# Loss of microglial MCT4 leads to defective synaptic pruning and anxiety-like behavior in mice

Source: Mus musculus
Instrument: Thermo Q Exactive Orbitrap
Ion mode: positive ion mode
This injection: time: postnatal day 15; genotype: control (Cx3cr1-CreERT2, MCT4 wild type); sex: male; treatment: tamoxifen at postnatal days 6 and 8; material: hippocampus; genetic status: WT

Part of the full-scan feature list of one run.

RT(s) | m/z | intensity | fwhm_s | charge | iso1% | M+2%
90 | 113.971 | 3.5e4 | 7 | - | - | -
90 | 124.087 | 3.2e4 | 4 | - | - | -
90 | 143.107 | 3.2e4 | 6 | - | - | -
90 | 128.046 | 2.8e4 | 3 | - | - | -
90 | 124.544 | 2.8e4 | 3 | - | - | -
90 | 150.996 | 2.7e4 | 4 | - | - | -
90 | 140.951 | 2.2e4 | 3 | - | - | -
91 | 106.992 | 3.4e4 | 2 | - | - | -
91 | 197.154 | 3.2e4 | 4 | - | - | -
91 | 122.097 | 3.0e4 | 3 | - | - | -
91 | 91.528 | 2.8e4 | 3 | - | - | -
91 | 131.980 | 4.9e4 | 2 | - | - | -
91 | 417.847 | 4.0e4 | 4 | - | - | -
91 | 155.001 | 3.9e4 | 6 | - | - | -
91 | 189.980 | 3.7e4 | 3 | - | - | -
91 | 125.038 | 3.7e4 | 14 | - | - | -
91 | 226.016 | 3.7e4 | 10 | - | - | -
91 | 111.538 | 3.6e4 | 2 | - | - | -
91 | 104.512 | 2.9e4 | 2 | - | - | -
91 | 211.169 | 2.8e4 | 3 | - | - | -
92 | 234.170 | 3.0e4 | 3 | - | - | -
92 | 98.509 | 1.4e5 | 5 | - | - | -
92 | 94.547 | 5.0e4 | 12 | - | - | -
92 | 137.096 | 3.8e4 | 25 | - | - | -
92 | 187.133 | 3.0e4 | 2 | - | - | -
92 | 173.117 | 3.9e4 | 10 | - | - | -
92 | 100.039 | 3.7e4 | 10 | - | - | -
92 | 185.154 | 3.1e4 | 3 | - | - | -
92 | 67.510 | 2.4e4 | 2 | - | - | -
93 | 155.071 | 3.7e4 | 2 | - | - | -
93 | 118.065 | 3.6e4 | 3 | - | - | -
93 | 223.523 | 3.3e4 | 3 | - | - | -
93 | 98.014 | 2.9e5 | 55 | - | - | -
93 | 269.284 | 4.4e4 | 32 | - | - | -
93 | 213.185 | 3.5e4 | 5 | - | - | -
93 | 77.999 | 6.7e5 | 61 | - | - | -
93 | 68.993 | 3.6e5 | 4 | - | - | -
93 | 110.016 | 1.6e5 | 8 | - | - | -
93 | 84.056 | 1.4e5 | 67 | - | - | -
93 | 103.050 | 1.2e5 | 69 | - | - | -
93 | 112.520 | 6.0e4 | 2 | - | - | -
93 | 126.956 | 5.0e4 | 20 | - | - | -
93 | 125.964 | 3.4e4 | 13 | - | - | -
93 | 195.122 | 3.3e4 | 7 | - | - | -
93 | 190.979 | 3.1e4 | 4 | - | - | -
94 | 183.989 | 6.4e5 | 67 | - | - | -
94 | 129.979 | 4.5e5 | 51 | - | - | -
94 | 200.972 | 2.5e5 | 52 | - | - | -
94 | 130.967 | 2.2e5 | 45 | - | - | -
94 | 154.984 | 1.3e5 | 5 | - | - | -
94 | 133.975 | 1.1e5 | 5 | - | - | -
94 | 204.967 | 5.4e4 | 25 | - | - | -
94 | 130.978 | 4.9e4 | 23 | - | - | -
94 | 314.850 | 4.9e4 | 22 | - | - | -
94 | 167.977 | 4.6e4 | 26 | - | - | -
94 | 147.990 | 4.5e4 | 16 | - | - | -
94 | 129.091 | 4.5e4 | 14 | - | - | -
94 | 319.114 | 3.6e4 | 4 | - | - | -
94 | 195.099 | 3.5e4 | 3 | - | - | -
94 | 139.982 | 4.3e5 | 39 | - | - | -
94 | 287.889 | 3.1e5 | 20 | - | - | -
94 | 181.988 | 1.8e5 | 27 | - | - | -
94 | 102.037 | 1.0e5 | 7 | - | - | -
94 | 155.107 | 9.2e4 | 51 | - | - | -
94 | 197.993 | 5.0e4 | 6 | - | - | -
94 | 106.029 | 4.0e4 | 5 | - | - | -
94 | 326.920 | 3.9e4 | 8 | - | - | -
94 | 366.865 | 3.7e4 | 7 | - | - | -
94 | 133.927 | 3.4e4 | 5 | - | - | -
94 | 214.517 | 3.2e4 | 3 | - | - | -
94 | 140.982 | 3.0e4 | 4 | - | - | -
94 | 142.991 | 2.8e4 | 2 | - | - | -
94 | 196.039 | 2.6e4 | 2 | - | - | -
94 | 86.006 | 2.6e4 | 6 | - | - | -
94 | 170.985 | 3.3e5 | 52 | - | - | -
94 | 304.893 | 1.0e5 | 7 | - | - | -
94 | 277.965 | 4.5e4 | 15 | - | - | -
95 | 227.128 | 3.5e4 | 5 | - | - | -
95 | 141.994 | 3.5e4 | 4 | - | - | -
95 | 166.991 | 2.8e4 | 5 | - | - | -
95 | 114.972 | 2.5e5 | 55 | - | - | -
95 | 112.520 | 5.4e4 | 4 | - | - | -
95 | 113.036 | 5.3e4 | 15 | - | - | -
95 | 187.964 | 4.3e4 | 8 | - | - | -
95 | 189.980 | 4.1e4 | 4 | - | - | -
95 | 141.965 | 4.1e4 | 10 | - | - | -
95 | 178.549 | 4.0e4 | 6 | - | - | -
95 | 325.043 | 3.1e4 | 3 | - | - | -
96 | 241.216 | 4.1e4 | 30 | - | - | -
96 | 169.998 | 2.9e4 | 2 | - | - | -
96 | 155.070 | 5.3e4 | 6 | - | - | -
96 | 82.019 | 4.1e4 | 9 | - | - | -
96 | 126.028 | 3.6e4 | 4 | - | - | -
96 | 199.076 | 3.5e4 | 8 | - | - | -
96 | 89.002 | 3.5e4 | 2 | - | - | -
96 | 236.957 | 3.4e4 | 2 | - | - | -
96 | 199.133 | 3.3e4 | 6 | - | - | -
96 | 98.961 | 3.1e4 | 8 | - | - | -
96 | 112.956 | 2.9e4 | 3 | - | - | -
96 | 114.961 | 7.6e4 | 48 | - | - | -
96 | 146.962 | 7.2e4 | 31 | - | - | -
96 | 139.076 | 6.0e4 | 57 | - | - | -
96 | 227.201 | 4.8e4 | 37 | - | - | -
96 | 136.048 | 4.7e4 | 7 | - | - | -
97 | 140.068 | 6.8e4 | 50 | - | - | -
97 | 115.968 | 5.1e4 | 23 | - | - | -
97 | 143.981 | 4.4e4 | 9 | - | - | -
97 | 125.973 | 3.0e4 | 2 | - | - | -
97 | 331.915 | 5.7e4 | 9 | - | - | -
97 | 230.009 | 4.3e4 | 1 | - | - | -
97 | 243.017 | 3.3e4 | 4 | - | - | -
97 | 104.512 | 3.1e4 | 4 | - | - | -
97 | 111.081 | 2.9e4 | 7 | - | - | -
97 | 608.089 | 4.3e4 | 4 | - | - | -
97 | 132.066 | 3.7e4 | 8 | - | - | -
97 | 171.138 | 2.9e4 | 4 | - | - | -
98 | 98.016 | 1.1e5 | 53 | - | - | -
98 | 100.513 | 3.7e4 | 6 | - | - | -
98 | 104.532 | 2.6e4 | 3 | - | - | -
98 | 224.128 | 3.6e5 | 8 | 1 | 13 | -
98 | 110.016 | 1.9e5 | 7 | - | - | -
98 | 242.100 | 1.3e5 | 11 | - | - | -
98 | 141.091 | 1.2e5 | 52 | - | - | -
98 | 182.977 | 1.2e5 | 9 | - | - | -
98 | 118.968 | 7.0e4 | 35 | - | - | -
98 | 221.122 | 6.1e4 | 8 | - | - | -
98 | 141.953 | 5.1e4 | 12 | - | - | -
98 | 131.969 | 4.6e4 | 7 | - | - | -
98 | 139.112 | 3.7e4 | 10 | - | - | -
98 | 417.847 | 3.5e4 | 5 | - | - | -
98 | 405.010 | 3.5e4 | 3 | - | - | -
98 | 153.033 | 3.1e4 | 4 | - | - | -
98 | 217.105 | 2.9e4 | 3 | - | - | -
98 | 151.076 | 2.8e4 | 6 | - | - | -
98 | 68.993 | 2.9e5 | 4 | - | - | -
98 | 133.975 | 9.1e4 | 9 | - | - | -
98 | 151.938 | 4.4e4 | 29 | - | - | -
98 | 181.084 | 3.0e4 | 2 | - | - | -
99 | 176.056 | 9.7e4 | 4 | - | - | -
99 | 102.039 | 6.2e4 | 8 | - | - | -
99 | 158.036 | 5.6e4 | 13 | - | - | -
99 | 97.065 | 4.3e4 | 20 | - | - | -
100 | 220.118 | 6.7e5 | 12 | - | - | -
100 | 215.016 | 1.0e5 | 5 | - | - | -
100 | 287.980 | 8.4e4 | 4 | - | - | -
100 | 159.102 | 3.2e4 | 4 | - | - | -
100 | 157.021 | 2.3e4 | 1 | - | - | -
100 | 305.098 | 2.2e5 | 2 | - | - | -
100 | 110.016 | 1.8e5 | 3 | - | - | -
100 | 322.077 | 1.7e5 | 2 | - | - | -
100 | 125.071 | 8.9e4 | 20 | - | - | -
100 | 327.080 | 7.6e4 | 1 | - | - | -
100 | 200.526 | 6.0e4 | 2 | - | - | -
100 | 344.059 | 5.1e4 | 1 | - | - | -
100 | 182.996 | 4.2e4 | 4 | - | - | -
100 | 203.223 | 3.8e4 | 2 | - | - | -
100 | 128.046 | 3.6e4 | 7 | - | - | -
100 | 187.133 | 2.9e4 | 3 | - | - | -
100 | 100.039 | 2.9e4 | 4 | - | - | -
100 | 68.993 | 3.3e5 | 2 | - | - | -
100 | 117.960 | 1.4e5 | 53 | - | - | -
100 | 182.977 | 9.3e4 | 11 | - | - | -
100 | 135.044 | 6.1e4 | 2 | - | - | -
100 | 146.165 | 5.4e4 | 3 | - | - | -
100 | 145.990 | 4.4e4 | 17 | - | - | -
100 | 140.992 | 3.6e4 | 6 | - | - | -
100 | 170.961 | 3.3e4 | 11 | - | - | -
101 | 384.115 | 1.4e5 | 2 | - | - | -
101 | 104.107 | 1.2e5 | 2 | - | - | -
101 | 182.979 | 8.7e4 | 4 | - | - | -
101 | 112.519 | 6.1e4 | 5 | - | - | -
101 | 169.123 | 5.1e4 | 19 | - | - | -
101 | 123.117 | 4.6e4 | 26 | - | - | -
101 | 120.015 | 4.6e4 | 6 | - | - | -
101 | 112.510 | 3.9e4 | 7 | - | - | -
101 | 136.076 | 3.8e4 | 11 | - | - | -
101 | 212.001 | 3.7e4 | 7 | - | - | -
101 | 197.154 | 3.6e4 | 3 | - | - | -
101 | 138.055 | 3.2e4 | 4 | - | - | -
101 | 111.055 | 3.0e4 | 5 | - | - | -
101 | 115.017 | 3.0e4 | 1 | - | - | -
101 | 98.071 | 2.5e4 | 2 | - | - | -
101 | 139.998 | 2.5e4 | 3 | - | - | -
101 | 208.133 | 2.1e5 | 2 | - | - | -
101 | 178.123 | 6.4e4 | 2 | - | - | -
101 | 97.040 | 3.7e4 | 18 | - | - | -
102 | 189.124 | 1.9e5 | 1 | - | - | -
102 | 100.112 | 7.9e4 | 1 | - | - | -
102 | 136.112 | 1.1e5 | 9 | - | - | -
102 | 239.149 | 6.2e5 | 1 | - | - | -
102 | 232.155 | 5.6e5 | 2 | - | - | -
102 | 261.131 | 3.9e5 | 1 | - | - | -
102 | 136.062 | 3.0e5 | 1 | - | - | -
103 | 229.155 | 5.5e5 | 1 | - | - | -
103 | 275.110 | 3.1e5 | 1 | - | - | -
103 | 110.016 | 3.1e5 | 4 | - | - | -
103 | 154.984 | 2.5e5 | 4 | - | - | -
103 | 140.986 | 2.0e5 | 13 | - | - | -
103 | 154.981 | 1.0e5 | 4 | - | - | -
103 | 173.079 | 5.4e4 | 8 | - | - | -
